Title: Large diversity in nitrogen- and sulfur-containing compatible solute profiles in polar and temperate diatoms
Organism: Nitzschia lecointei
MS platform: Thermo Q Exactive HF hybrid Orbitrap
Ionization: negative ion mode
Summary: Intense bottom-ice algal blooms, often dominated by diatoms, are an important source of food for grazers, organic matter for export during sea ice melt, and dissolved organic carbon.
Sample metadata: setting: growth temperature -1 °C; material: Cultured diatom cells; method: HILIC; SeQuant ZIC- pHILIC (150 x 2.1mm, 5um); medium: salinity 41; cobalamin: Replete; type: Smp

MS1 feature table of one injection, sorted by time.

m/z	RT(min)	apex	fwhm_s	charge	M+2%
213.074	2.63	2.1e5	8	-	-
157.051	2.63	1.3e5	8	-	-
157.012	2.63	9.4e4	6	-	-
82.040	2.64	4.8e5	9	-	-
82.029	2.64	4.3e5	5	-	-
211.097	2.64	4.2e5	8	-	-
269.140	2.64	2.0e5	6	-	-
107.024	2.64	1.9e5	9	-	-
101.023	2.64	1.3e5	16	-	-
443.193	2.66	2.7e5	6	-	-
185.082	2.66	2.4e5	9	-	-
243.124	2.66	1.5e5	4	-	-
215.129	2.67	2.4e5	5	-	-
227.478	2.67	2.0e5	21	-	-
61.010	2.67	1.7e5	5	-	-
459.225	2.67	1.1e5	5	-	-
74.990	2.69	6.1e5	5	-	-
531.245	2.69	5.5e5	5	-	-
381.192	2.69	5.5e5	5	-	-
215.049	2.69	4.4e5	4	-	-
312.171	2.69	4.3e5	4	-	-
157.086	2.69	3.4e5	4	-	-
92.021	2.69	3.1e5	4	-	-
247.081	2.69	2.7e5	4	-	-
143.070	2.69	2.6e5	6	-	-
169.086	2.69	2.3e5	9	-	-
163.076	2.69	2.2e5	4	-	-
138.067	2.69	1.8e5	8	-	-
93.018	2.69	1.6e5	5	-	-
225.113	2.69	1.4e5	5	-	-
201.113	2.69	1.3e5	4	-	-
85.028	2.70	5.5e5	8	-	-
323.150	2.70	5.0e5	4	-	-
383.208	2.70	4.7e5	5	-	-
114.935	2.70	3.6e5	10	-	-
87.044	2.70	3.4e5	17	-	-
399.203	2.70	3.2e5	4	-	-
204.033	2.70	2.7e5	4	-	-
193.066	2.70	2.7e5	6	-	-
187.097	2.70	2.4e5	5	-	-
165.019	2.72	3.8e5	40	-	-
169.098	2.77	1.3e5	10	-	-
90.970	2.78	1.6e5	23	-	-
122.967	2.78	7.1e4	6	-	-
61.002	2.80	6.8e5	4	-	-
214.080	2.81	3.1e5	20	-	-
60.979	2.83	2.3e5	28	-	-
74.993	2.83	2.3e5	33	-	-
146.071	2.83	1.2e5	7	-	-
172.957	2.84	9.9e4	6	-	-
61.986	2.86	1.4e5	12	-	-
339.904	2.87	2.3e5	50	-	-
164.035	2.89	1.7e5	76	-	-
123.901	2.89	1.0e5	4	-	-
72.992	2.90	1.2e5	13	-	-
143.071	2.90	9.8e4	13	-	-
82.029	2.92	7.0e5	4	-	-
145.051	2.92	6.8e5	6	-	-
136.051	2.92	5.7e5	5	-	-
68.013	2.92	5.6e5	5	-	-
105.045	2.92	5.5e5	5	-	-
121.051	2.92	5.3e5	8	-	-
120.056	2.92	5.2e5	7	-	-
114.935	2.92	5.1e5	28	-	-
81.045	2.92	4.8e5	5	-	-
131.035	2.92	4.6e5	7	-	-
123.055	2.92	4.6e5	6	-	-
148.051	2.92	4.3e5	7	-	-
163.062	2.92	4.3e5	6	-	-
111.055	2.92	4.2e5	8	-	-
150.066	2.92	4.1e5	8	-	-
171.067	2.92	4.0e5	6	-	-
130.040	2.92	3.9e5	5	-	-
147.067	2.92	3.6e5	7	-	-
95.024	2.92	3.5e5	6	-	-
134.035	2.92	3.5e5	10	-	-
138.066	2.92	3.5e5	5	-	-
99.019	2.92	3.3e5	5	-	-
124.051	2.92	3.2e5	6	-	-
107.024	2.92	3.0e5	7	-	-
110.035	2.92	3.0e5	5	-	-
157.051	2.92	2.9e5	7	-	-
159.067	2.92	2.7e5	10	-	-
114.019	2.92	2.2e5	9	-	-
122.035	2.92	2.1e5	8	-	-
133.991	2.92	1.2e5	21	-	-
194.905	2.94	3.1e5	26	-	-
87.008	2.94	1.2e5	8	-	-
167.057	2.94	1.1e5	29	-	-
140.965	2.94	9.1e4	7	-	-
118.040	2.95	2.1e5	6	-	-
61.010	2.95	1.5e5	11	-	-
111.019	2.95	1.1e5	7	-	-
239.140	2.95	1.1e5	28	-	-
337.907	2.98	5.3e5	212	-	-
134.046	3.00	2.1e5	37	-	-
214.081	3.01	2.8e5	52	-	-
60.869	3.03	6.7e5	7	-	-
115.003	3.06	8.2e4	9	-	-
130.040	3.07	3.1e5	6	-	-
150.066	3.07	1.7e5	6	-	-
134.035	3.07	1.5e5	6	-	-
96.008	3.09	1.4e5	26	-	-
68.013	3.09	1.2e5	6	-	-
89.023	3.09	1.2e5	8	-	-
75.008	3.11	5.2e5	32	-	-
227.201	3.11	1.5e5	20	-	-
61.017	3.12	4.6e5	6	-	-
60.869	3.14	5.6e5	12	-	-
199.170	3.14	1.3e5	33	-	-
88.039	3.14	1.2e5	9	-	-
100.985	3.15	1.7e5	95	-	-
61.028	3.15	1.5e5	7	-	-
146.024	3.17	8.2e4	6	-	-
172.957	3.18	1.3e5	13	-	-
283.638	3.20	8.2e4	13	-	-
60.979	3.21	3.0e5	43	-	-
134.035	3.24	1.4e5	19	-	-
90.970	3.28	9.8e4	8	-	-
114.019	3.31	1.4e5	9	-	-
277.145	3.31	1.1e5	15	-	-
61.115	3.32	7.0e5	9	-	-
114.935	3.32	4.8e5	22	-	-
121.040	3.32	2.2e5	26	-	-
61.010	3.32	1.4e5	8	-	-
60.947	3.34	2.8e5	18	-	-
80.964	3.35	6.5e5	104	-	-
148.051	3.35	1.6e5	10	-	-
210.059	3.37	3.0e5	18	-	-
138.019	3.37	8.9e4	17	-	-
60.869	3.38	7.0e5	7	-	-
249.970	3.38	3.1e5	113	-	-
96.008	3.38	1.4e5	11	-	-
131.035	3.40	1.7e5	15	-	-
118.040	3.40	1.7e5	25	-	-
171.067	3.40	1.5e5	13	-	-
111.055	3.40	1.2e5	7	-	-
110.975	3.41	2.4e5	21	-	-
61.009	3.43	1.9e5	8	-	-
82.040	3.44	5.1e5	5	-	-
68.013	3.44	1.7e5	5	-	-
95.024	3.44	1.4e5	17	-	-
84.950	3.46	6.2e5	20	-	-
109.040	3.46	5.6e5	13	-	-
65.013	3.46	2.8e5	11	-	-
167.931	3.46	2.5e5	19	-	-
96.056	3.46	1.1e5	7	-	-
163.062	3.47	1.9e5	10	-	-
110.035	3.47	1.9e5	8	-	-
227.472	3.47	1.4e5	17	-	-
213.074	3.51	2.8e5	16	-	-
60.974	3.52	1.7e5	19	-	-
61.010	3.54	2.2e5	10	-	-
61.027	3.55	3.1e5	41	-	-
135.944	3.57	6.5e5	74	-	-
141.001	3.58	1.8e5	72	-	-
325.185	3.58	1.6e5	69	-	-
93.045	3.61	5.0e5	37	-	-
165.078	3.61	2.7e5	18	-	-
227.476	3.63	2.1e5	58	-	-
146.024	3.63	1.3e5	14	-	-
61.115	3.64	5.6e5	5	-	-
114.055	3.67	8.4e4	8	-	-
120.056	3.69	3.2e5	11	-	-
105.045	3.69	3.1e5	9	-	-
121.051	3.69	3.1e5	12	-	-
117.091	3.69	8.2e4	6	-	-
235.121	3.70	7.9e4	9	-	-
283.629	3.72	7.5e4	12	-	-
128.034	3.73	1.2e5	23	-	-
132.056	3.75	6.2e5	7	-	-
82.040	3.75	5.5e5	5	-	-
92.024	3.75	5.1e5	5	-	-
123.055	3.75	2.5e5	38	-	-
133.051	3.75	2.0e5	9	-	-
163.062	3.75	2.0e5	12	-	-
148.051	3.75	2.0e5	15	-	-
130.040	3.75	1.9e5	18	-	-
101.060	3.75	1.8e5	61	-	-
107.024	3.75	1.8e5	17	-	-
171.067	3.75	1.7e5	10	-	-
159.067	3.75	1.6e5	6	-	-
95.024	3.75	1.3e5	8	-	-
89.023	3.75	1.3e5	20	-	-
239.140	3.75	9.4e4	11	-	-
172.957	3.77	1.6e5	15	-	-
61.018	3.78	2.7e5	18	-	-
227.201	3.78	1.3e5	29	-	-
88.039	3.78	1.3e5	19	-	-
115.003	3.78	8.3e4	9	-	-
96.008	3.80	9.6e4	10	-	-
238.128	3.80	7.6e4	15	-	-
122.024	3.81	2.5e5	35	-	-
109.941	3.83	8.8e4	9	-	-
114.935	3.84	4.8e5	24	-	-
138.019	3.84	1.1e5	6	-	-
88.003	3.86	1.8e5	46	-	-
164.035	3.86	1.3e5	21	-	-
100.985	3.86	1.2e5	13	-	-
154.087	3.87	1.6e5	72	-	-
